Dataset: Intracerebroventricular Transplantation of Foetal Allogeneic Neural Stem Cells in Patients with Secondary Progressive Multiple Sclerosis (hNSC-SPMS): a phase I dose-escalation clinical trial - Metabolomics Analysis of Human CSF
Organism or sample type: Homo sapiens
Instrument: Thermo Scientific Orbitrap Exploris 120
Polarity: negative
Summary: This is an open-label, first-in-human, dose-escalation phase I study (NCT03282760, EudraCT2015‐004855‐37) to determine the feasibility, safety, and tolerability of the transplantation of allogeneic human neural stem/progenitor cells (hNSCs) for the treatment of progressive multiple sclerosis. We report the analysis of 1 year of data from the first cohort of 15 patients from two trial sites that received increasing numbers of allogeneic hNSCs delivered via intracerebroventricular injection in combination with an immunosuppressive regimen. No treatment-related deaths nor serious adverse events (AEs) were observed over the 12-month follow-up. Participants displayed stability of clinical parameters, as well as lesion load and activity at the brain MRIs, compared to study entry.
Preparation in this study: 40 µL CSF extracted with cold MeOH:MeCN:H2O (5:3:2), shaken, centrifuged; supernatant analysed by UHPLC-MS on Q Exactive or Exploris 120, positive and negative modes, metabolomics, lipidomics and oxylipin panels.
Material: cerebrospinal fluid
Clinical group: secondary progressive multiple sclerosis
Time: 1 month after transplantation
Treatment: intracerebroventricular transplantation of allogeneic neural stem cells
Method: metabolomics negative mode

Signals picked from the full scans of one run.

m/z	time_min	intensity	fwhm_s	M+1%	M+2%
375.0597	2.19	9.0e5	1	-	-
427.0502	2.19	6.1e5	1	-	-
463.3282	2.19	5.8e5	1	-	-
168.0197	2.19	5.4e5	1	-	-
169.0170	2.19	4.1e5	3	-	-
316.0571	2.19	3.3e5	2	-	-
393.0706	2.19	1.8e5	1	-	-
403.2520	2.19	1.8e5	2	-	-
430.1820	2.19	1.6e5	2	-	-
125.9002	2.19	1.2e5	3	-	-
449.0433	2.19	1.3e6	2	36	22
376.0779	2.19	3.6e5	1	-	-
343.0523	2.19	3.2e5	2	-	-
282.9949	2.19	3.1e5	1	-	-
303.0202	2.19	2.6e5	1	-	-
150.0092	2.19	1.6e5	3	-	-
341.1969	2.19	1.6e5	4	-	-
746.1380	2.19	9.8e4	3	-	-
255.1966	2.19	4.3e5	2	-	-
335.0033	2.19	3.6e5	1	-	-
281.2486	2.19	1.9e5	4	-	-
445.2807	2.19	1.6e5	1	-	-
147.9588	2.19	1.5e5	7	-	-
339.2360	2.19	1.3e5	4	-	-
261.9847	2.19	1.1e5	5	-	-
588.2213	2.19	9.1e4	1	-	-
495.0488	2.20	8.9e5	1	-	-
509.0645	2.20	5.9e5	1	37	-
409.1360	2.20	3.8e5	1	-	-
277.1809	2.20	2.3e5	1	-	-
431.2651	2.20	1.2e5	2	-	-
431.3377	2.20	7.7e5	3	24	-
941.1597	2.20	2.2e5	5	-	-
334.1372	2.20	2.1e5	1	-	-
391.2888	2.20	2.1e5	7	-	-
669.1199	2.20	1.1e5	3	-	-
121.0295	2.20	1.0e5	2	-	-
119.0349	2.20	1.0e5	2	-	-
185.1183	2.20	9.7e4	4	-	-
161.0458	2.21	8.4e5	1	-	-
445.3535	2.21	7.7e5	4	32	-
315.0215	2.21	3.6e5	2	-	-
253.1809	2.21	2.4e5	2	-	-
348.2033	2.21	1.1e5	3	-	-
832.6039	2.21	9.1e4	3	-	-
367.2153	2.21	8.2e5	4	-	-
449.2945	2.21	6.5e5	5	-	-
194.0823	2.21	4.9e5	1	-	-
377.0756	2.21	2.6e5	1	-	-
391.0912	2.21	2.1e5	2	-	-
284.2676	2.21	1.4e5	3	-	-
269.2486	2.21	9.1e4	6	-	-
425.1853	2.22	1.4e6	7	-	-
453.2710	2.22	1.3e6	23	-	-
377.2903	2.22	1.2e6	6	-	-
893.1559	2.22	1.1e6	4	80	-
327.2178	2.22	1.0e6	2	20	-
313.0965	2.22	8.4e5	1	-	-
313.2385	2.22	5.9e5	1	26	-
669.1749	2.22	5.0e5	5	-	-
940.1623	2.22	3.6e5	5	-	-
366.1677	2.22	3.2e5	2	-	-
451.2915	2.22	2.6e5	7	-	-
434.9911	2.22	2.2e5	1	-	-
593.1224	2.22	2.1e5	4	-	-
593.3731	2.22	1.8e5	6	-	-
827.5638	2.22	1.7e5	3	-	-
361.2779	2.22	1.6e5	6	-	-
597.0821	2.22	1.5e5	4	-	-
535.4125	2.22	1.4e5	6	-	-
407.2832	2.22	1.2e5	6	-	-
658.1577	2.22	1.2e5	4	-	-
768.5313	2.22	9.0e4	3	-	-
237.1497	2.22	8.5e4	2	-	-
793.5358	2.22	8.4e4	2	-	-
956.1204	2.22	6.8e4	2	-	-
311.0628	2.22	6.7e5	1	-	-
535.4023	2.22	1.5e5	3	-	-
463.1130	2.22	1.0e5	2	-	-
653.3579	2.22	7.9e4	3	-	-
271.2279	2.22	6.9e4	1	-	-
449.0433	2.23	1.4e6	2	-	-
431.0327	2.23	1.3e6	2	31	20
391.0194	2.23	1.1e6	1	-	-
463.0590	2.23	5.9e5	1	21	-
517.0462	2.23	4.7e5	2	-	-
473.3851	2.23	3.3e5	6	39	-
527.0751	2.23	2.8e5	1	-	-
405.3042	2.23	1.9e5	7	-	-
335.1174	2.23	1.3e5	2	-	-
701.5941	2.23	7.2e4	1	-	-
389.0945	2.23	1.4e6	1	18	-
307.1943	2.23	7.6e5	5	16	-
655.1593	2.23	7.1e5	5	-	-
283.1551	2.23	6.3e5	1	-	-
241.1809	2.23	5.5e5	2	13	-
417.3406	2.23	5.4e5	5	-	-
403.2885	2.23	4.4e5	7	-	-
353.2067	2.23	3.1e5	4	-	-
939.1614	2.23	3.0e5	7	-	-
